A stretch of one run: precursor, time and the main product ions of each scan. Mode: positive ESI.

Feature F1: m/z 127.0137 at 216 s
[89.964, 97];[116.004, 100];[122.981, 62];[123.880, 76]

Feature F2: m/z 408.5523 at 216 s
[89.061, 62];[117.078, 14];[119.002, 18];[133.087, 100];[141.047, 17];[146.107, 19];[166.096, 15];[168.106, 13];[177.112, 51];[197.104, 16];[203.070, 20];[221.140, 60];[225.172, 16];[233.076, 27];[251.092, 13];[253.874, 14];[283.176, 27];[285.056, 15];[295.118, 14];[316.856, 23];[321.674, 16];[326.937, 13];[334.867, 14];[338.894, 15];[341.868, 16];[347.727, 21];[349.190, 15];[351.378, 14];[353.072, 15];[368.883, 27];[369.012, 18];[370.882, 45];[388.893, 38];[393.195, 22];[399.365, 17]

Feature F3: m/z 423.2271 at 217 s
[89.060, 11];[133.086, 7];[144.076, 6];[177.117, 16];[188.098, 6];[189.047, 5];[190.046, 6];[207.059, 7];[219.109, 7];[233.071, 8];[249.117, 7];[251.087, 9];[262.134, 6];[280.070, 6];[283.171, 6];[312.303, 5];[314.822, 6];[321.122, 6];[344.097, 7];[364.105, 5];[368.372, 7];[396.848, 7];[402.214, 5];[408.887, 9];[423.224, 100]

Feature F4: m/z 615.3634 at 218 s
[89.060, 9];[133.088, 77];[139.074, 9];[177.111, 100];[199.095, 11];[199.119, 10];[201.117, 12];[243.121, 15];[244.128, 10];[276.159, 20];[283.177, 13];[325.193, 8];[331.172, 9];[349.179, 18];[353.205, 12];[383.751, 8];[389.852, 13];[393.212, 9];[430.838, 12];[437.253, 11];[463.258, 15];[503.081, 11];[523.276, 10];[541.557, 10];[567.785, 11];[569.321, 9];[569.924, 12];[571.834, 15];[600.906, 10];[611.332, 11];[612.370, 12];[612.868, 10];[613.399, 10];[615.354, 23]

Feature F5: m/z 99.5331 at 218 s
[78.982, 22];[79.019, 46];[80.994, 18];[87.994, 32];[88.025, 100];[96.976, 27];[97.029, 74];[97.097, 8]

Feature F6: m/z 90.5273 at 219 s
[79.020, 47];[88.023, 100];[90.530, 14]

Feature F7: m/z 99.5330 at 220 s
[79.019, 50];[88.024, 100];[88.054, 13];[93.896, 15];[97.031, 52]

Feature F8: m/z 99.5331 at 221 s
[79.019, 100];[80.994, 22];[88.025, 30];[88.043, 18];[89.863, 7];[97.030, 50];[97.086, 14]

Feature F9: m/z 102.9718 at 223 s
[84.959, 78];[85.006, 37];[97.028, 28];[102.971, 100]

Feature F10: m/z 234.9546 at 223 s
[191.939, 23];[201.042, 17];[203.946, 16];[207.046, 4];[207.081, 14];[211.952, 5];[216.934, 21];[217.113, 19];[219.052, 18];[231.209, 16];[234.952, 100]

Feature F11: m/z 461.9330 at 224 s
[80.058, 7];[87.043, 14];[89.062, 46];[117.089, 15];[133.087, 71];[137.058, 10];[146.094, 8];[151.095, 10];[168.110, 10];[177.113, 100];[221.143, 19];[232.130, 7];[232.143, 7];[243.152, 9];[254.142, 7];[279.818, 10];[283.182, 13];[284.860, 7];[314.854, 9];[354.810, 6];[368.894, 10];[375.210, 9];[380.208, 10];[382.070, 7];[384.428, 7];[392.833, 8];[398.377, 8];[403.440, 8];[410.829, 9];[412.845, 7];[415.258, 8];[428.853, 14];[438.367, 8];[446.869, 24];[453.495, 6];[460.284, 6]

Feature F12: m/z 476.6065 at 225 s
[89.061, 42];[90.066, 6];[102.067, 7];[102.081, 6];[133.086, 100];[137.064, 7];[160.059, 5];[166.089, 10];[175.095, 8];[177.112, 52];[188.104, 11];[190.032, 6];[195.127, 6];[210.117, 15];[221.138, 16];[239.149, 6];[240.117, 5];[250.795, 5];[254.141, 5];[262.129, 8];[271.132, 5];[277.034, 6];[277.095, 5];[283.174, 19];[349.178, 5];[369.126, 5];[441.274, 6];[449.826, 5];[474.932, 5]

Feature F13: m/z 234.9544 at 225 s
[181.040, 11];[182.936, 23];[192.939, 18];[198.933, 48];[203.066, 6];[207.055, 16];[211.963, 17];[216.947, 13];[217.936, 14];[219.070, 16];[226.949, 9];[234.953, 100]

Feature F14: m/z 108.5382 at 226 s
[78.001, 26];[88.023, 30];[89.963, 12];[90.525, 53];[97.522, 36];[98.512, 100];[99.533, 49];[108.538, 54]

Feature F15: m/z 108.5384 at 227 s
[79.018, 42];[90.527, 28];[91.717, 7];[96.654, 12];[98.511, 60];[99.530, 66];[108.537, 100]

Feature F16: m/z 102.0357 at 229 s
[84.960, 100];[84.984, 13];[90.022, 29];[97.030, 19]

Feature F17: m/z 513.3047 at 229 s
[89.060, 45];[102.068, 17];[133.086, 100];[134.087, 18];[135.094, 9];[159.108, 9];[161.111, 10];[166.088, 9];[168.109, 11];[171.034, 13];[177.114, 83];[188.102, 21];[195.166, 10];[199.128, 10];[221.136, 18];[221.157, 16];[228.809, 12];[237.127, 12];[239.148, 11];[281.097, 11];[283.169, 23];[303.894, 9];[327.200, 10];[339.107, 8];[354.231, 12];[362.836, 11];[378.005, 9];[382.856, 10];[408.837, 10];[462.789, 10];[474.317, 11];[479.139, 10];[501.278, 12];[506.616, 9];[507.531, 10];[511.600, 16]

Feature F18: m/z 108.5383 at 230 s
[77.998, 25];[81.132, 5];[90.526, 39];[90.814, 11];[91.157, 4];[97.516, 23];[98.513, 100];[99.534, 27];[106.519, 35];[108.539, 21]

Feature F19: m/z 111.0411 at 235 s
[74.977, 12];[79.018, 50];[87.004, 37];[88.025, 100];[90.009, 16];[91.027, 46];[97.029, 79];[99.012, 27];[100.033, 34];[103.998, 19]

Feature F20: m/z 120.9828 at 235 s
[84.961, 100];[88.023, 6];[97.010, 4];[102.970, 28];[120.980, 39]

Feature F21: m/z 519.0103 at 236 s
[177.109, 28];[180.078, 33];[225.076, 38];[229.137, 24];[248.998, 36];[255.055, 30];[293.321, 32];[303.124, 26];[314.175, 48];[324.193, 23];[329.973, 36];[340.918, 34];[373.767, 43];[374.806, 34];[381.873, 23];[386.895, 28];[405.004, 29];[411.946, 27];[431.840, 28];[432.482, 25];[435.869, 55];[446.497, 56];[447.863, 27];[451.486, 51];[460.768, 44];[462.124, 26];[462.827, 45];[481.201, 25];[498.493, 100];[498.841, 23];[499.273, 27];[501.808, 41];[507.494, 93];[508.518, 33];[508.675, 38];[509.995, 24]

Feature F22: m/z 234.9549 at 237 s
[188.127, 11];[198.934, 29];[200.945, 19];[212.954, 18];[216.945, 32];[218.941, 22];[231.084, 13];[233.079, 18];[234.954, 100]

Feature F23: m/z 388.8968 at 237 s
[81.039, 24];[174.072, 26];[207.880, 34];[213.002, 20];[218.099, 20];[225.891, 18];[233.076, 29];[264.841, 29];[274.896, 35];[286.113, 20];[296.844, 18];[298.839, 44];[310.869, 21];[310.913, 38];[311.216, 23];[314.850, 25];[316.845, 26];[330.199, 22];[332.866, 18];[333.198, 26];[333.856, 19];[334.856, 18];[334.894, 18];[350.922, 24];[354.869, 20];[359.246, 26];[368.869, 24];[369.017, 29];[370.880, 39];[372.031, 21];[373.204, 27];[374.766, 18];[376.191, 20];[381.190, 20];[386.886, 39];[388.892, 100]

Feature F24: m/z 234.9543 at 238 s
[161.987, 8];[196.234, 10];[198.940, 31];[202.957, 46];[216.943, 31];[218.932, 28];[218.963, 6];[224.999, 27];[225.031, 32];[225.064, 25];[227.153, 46];[232.930, 27];[233.187, 35];[234.951, 100]

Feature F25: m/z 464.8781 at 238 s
[189.039, 14];[210.114, 12];[219.126, 16];[251.082, 19];[263.874, 14];[286.202, 13];[305.775, 14];[314.146, 15];[314.849, 24];[321.379, 15];[332.866, 21];[338.888, 13];[340.903, 12];[350.874, 22];[353.097, 14];[353.214, 17];[360.366, 14];[368.882, 17];[374.819, 21];[388.886, 20];[398.321, 15];[402.959, 17];[407.866, 20];[410.848, 28];[417.508, 15];[425.132, 15];[428.842, 18];[428.882, 26];[429.861, 21];[430.851, 25];[435.850, 22];[446.859, 67];[447.858, 20];[448.844, 23];[463.272, 15];[464.874, 100]

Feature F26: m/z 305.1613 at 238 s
[115.074, 46];[137.061, 74];[177.050, 44];[233.906, 50];[245.154, 100];[245.942, 22];[246.171, 41];[246.200, 41];[258.905, 54];[260.911, 48];[268.884, 39];[280.952, 19];[286.055, 54];[286.919, 60];[292.870, 44];[303.124, 50]

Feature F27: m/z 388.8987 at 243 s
[101.056, 17];[160.059, 23];[233.895, 22];[235.040, 19];[256.883, 22];[262.921, 17];[287.845, 24];[296.848, 50];[310.908, 40];[311.880, 18];[316.848, 44];[318.875, 33];[323.848, 19];[328.878, 18];[329.370, 25];[330.887, 20];[332.865, 15];[334.860, 44];[339.380, 20];[341.370, 17];[348.856, 19];[349.370, 21];[350.880, 19];[352.860, 31];[354.884, 42];[355.223, 15];[362.348, 21];[362.380, 20];[368.885, 43];[369.883, 28];[370.376, 16];[370.884, 100];[371.897, 16];[386.908, 35];[387.232, 28];[387.267, 16]

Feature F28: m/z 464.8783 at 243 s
[140.092, 39];[221.136, 25];[233.123, 30];[245.863, 31];[251.146, 23];[265.117, 22];[272.894, 21];[278.861, 30];[283.125, 22];[286.938, 21];[296.846, 29];[314.850, 84];[332.860, 35];[350.879, 55];[356.807, 64];[360.393, 31];[361.865, 25];[368.887, 55];[368.933, 30];[369.884, 57];[374.806, 32];[378.336, 23];[379.444, 22];[381.191, 27];[390.352, 25];[398.261, 22];[410.833, 30];[414.166, 27];[420.338, 23];[428.845, 79];[435.035, 21];[438.663, 22];[446.869, 100];[447.869, 64];[448.926, 23];[464.877, 59]

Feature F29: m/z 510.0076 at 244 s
[133.087, 56];[153.090, 23];[167.935, 23];[224.889, 22];[246.919, 25];[249.001, 27];[267.187, 27];[271.134, 25];[283.173, 22];[330.286, 25];[331.170, 28];[340.928, 24];[355.810, 28];[362.307, 27];[362.812, 25];[367.894, 27];[368.037, 26];[377.835, 37];[387.196, 37];[412.153, 34];[427.983, 29];[429.220, 34];[461.141, 40];[462.150, 27];[466.827, 26];[472.196, 31];[480.527, 39];[485.481, 31];[492.850, 29];[498.493, 74];[499.005, 26];[503.872, 31];[507.264, 55];[507.498, 100];[507.825, 50];[508.022, 59]

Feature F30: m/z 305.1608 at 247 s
[184.072, 34];[213.895, 75];[217.098, 73];[225.098, 79];[263.109, 39];[276.922, 100];[285.908, 58];[286.940, 73];[291.903, 53];[297.025, 66];[303.109, 25]

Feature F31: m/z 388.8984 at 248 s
[93.069, 13];[136.922, 16];[188.903, 15];[258.879, 12];[266.865, 12];[270.887, 12];[276.902, 12];[279.836, 17];[284.876, 11];[291.102, 14];[295.097, 11];[301.135, 11];[302.873, 18];[315.855, 11];[316.853, 15];[318.847, 13];[329.892, 15];[332.866, 15];[336.151, 15];[339.875, 16];[341.184, 12];[342.243, 11];[352.871, 26];[359.891, 16];[360.365, 17];[360.875, 27];[366.876, 19];[368.880, 22];[369.206, 13];[369.885, 12];[370.881, 72];[372.877, 16];[372.914, 11];[386.901, 22];[387.212, 18];[388.893, 100]

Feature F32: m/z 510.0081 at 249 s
[95.047, 23];[147.102, 16];[209.126, 23];[242.896, 17];[251.080, 23];[308.906, 20];[321.126, 22];[321.937, 15];[323.886, 19];[344.830, 17];[349.179, 14];[355.156, 13];[399.770, 18];[418.814, 17];[427.222, 19];[431.161, 22];[442.124, 24];[446.890, 15];[452.005, 13];[453.943, 16];[461.074, 17];[465.331, 14];[468.790, 25];[472.836, 16];[489.816, 17];[490.290, 18];[490.322, 15];[498.498, 75];[498.996, 25];[499.168, 15];[500.760, 23];[506.838, 16];[507.502, 100];[508.004, 26];[508.505, 38]

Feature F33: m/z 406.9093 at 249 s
[99.042, 33];[173.014, 27];[214.935, 27];[225.856, 27];[233.937, 34];[248.982, 27];[256.883, 25];[259.061, 28];[268.188, 27];[273.849, 22];[276.888, 39];[290.901, 20];[294.830, 30];[297.347, 28];[298.845, 23];[314.857, 28];[315.852, 22];[317.858, 26];[318.880, 29];[332.865, 30];[334.309, 39];[334.862, 28];[342.872, 56];[350.876, 44];[359.871, 41];[368.902, 25];[369.878, 26];[370.229, 21];[370.384, 30];[370.880, 22];[373.830, 35];[375.857, 41];[378.838, 29];[383.001, 28];[388.890, 100];[389.884, 28]

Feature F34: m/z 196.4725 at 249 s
[109.103, 13];[133.085, 11];[149.131, 11];[151.099, 17];[158.971, 31];[160.976, 11];[174.979, 12];[176.979, 100];[178.983, 11];[179.091, 11]

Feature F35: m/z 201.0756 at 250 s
[84.965, 7];[146.997, 6];[151.144, 7];[155.068, 7];[164.969, 6];[165.002, 5];[172.969, 8];[180.014, 4];[183.101, 4];[184.969, 2];[193.952, 6];[201.077, 100]

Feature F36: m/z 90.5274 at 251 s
[88.024, 100];[88.173, 5];[88.219, 8];[88.526, 23]

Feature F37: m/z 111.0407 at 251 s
[88.022, 58];[89.978, 8];[97.029, 100];[98.030, 41];[99.015, 77];[100.034, 58];[108.016, 26];[108.952, 13];[109.094, 11]

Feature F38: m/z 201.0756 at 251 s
[155.916, 3];[182.932, 7];[184.966, 13];[186.039, 6];[187.953, 4];[193.941, 5];[196.986, 7];[201.073, 100]

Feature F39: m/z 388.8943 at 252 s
[163.110, 28];[176.900, 34];[233.933, 35];[245.872, 44];[247.868, 32];[255.851, 58];[256.888, 50];[274.890, 33];[281.890, 41];[282.858, 24];[287.115, 23];[292.908, 39];[296.821, 22];[297.844, 29];[310.917, 22];[314.847, 27];[317.845, 38];[335.863, 25];[338.905, 38];[339.888, 46];[346.991, 37];[351.178, 30];[354.892, 91];[356.806, 32];[360.133, 37];[362.101, 23];[367.851, 33];[368.874, 47];[369.850, 19];[370.880, 100];[372.886, 38];[373.106, 33];[386.887, 19];[387.131, 26];[387.240, 38];[388.894, 82]

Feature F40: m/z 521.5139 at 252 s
[87.052, 18];[89.063, 17];[133.090, 28];[155.983, 16];[191.021, 20];[209.089, 13];[219.083, 14];[237.938, 16];[249.940, 15];[277.092, 14];[286.860, 14];[294.795, 22];[298.007, 14];[305.151, 15];[310.906, 25];[321.927, 23];[349.900, 24];[370.102, 16];[377.859, 19];[404.496, 16];[411.065, 16];[419.505, 18];[426.492, 15];[436.843, 15];[441.173, 21];[450.149, 24];[488.569, 18];[491.839, 19];[498.505, 14];[498.998, 25];[499.029, 14];[507.495, 100];[509.496, 15];[511.021, 16];[519.333, 18];[520.003, 18]

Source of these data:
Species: Homo sapiens
Acquired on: maXis
Study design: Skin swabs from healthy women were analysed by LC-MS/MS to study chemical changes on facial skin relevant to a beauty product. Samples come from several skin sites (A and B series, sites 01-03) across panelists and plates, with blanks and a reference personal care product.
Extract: ethanol-water 1:1
Clinical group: healthy
Method: C18 reverse phase, ESI positive, maXis
Material: facial skin swab
Project: Shiseido skin samples
Keywords: skin, beauty products
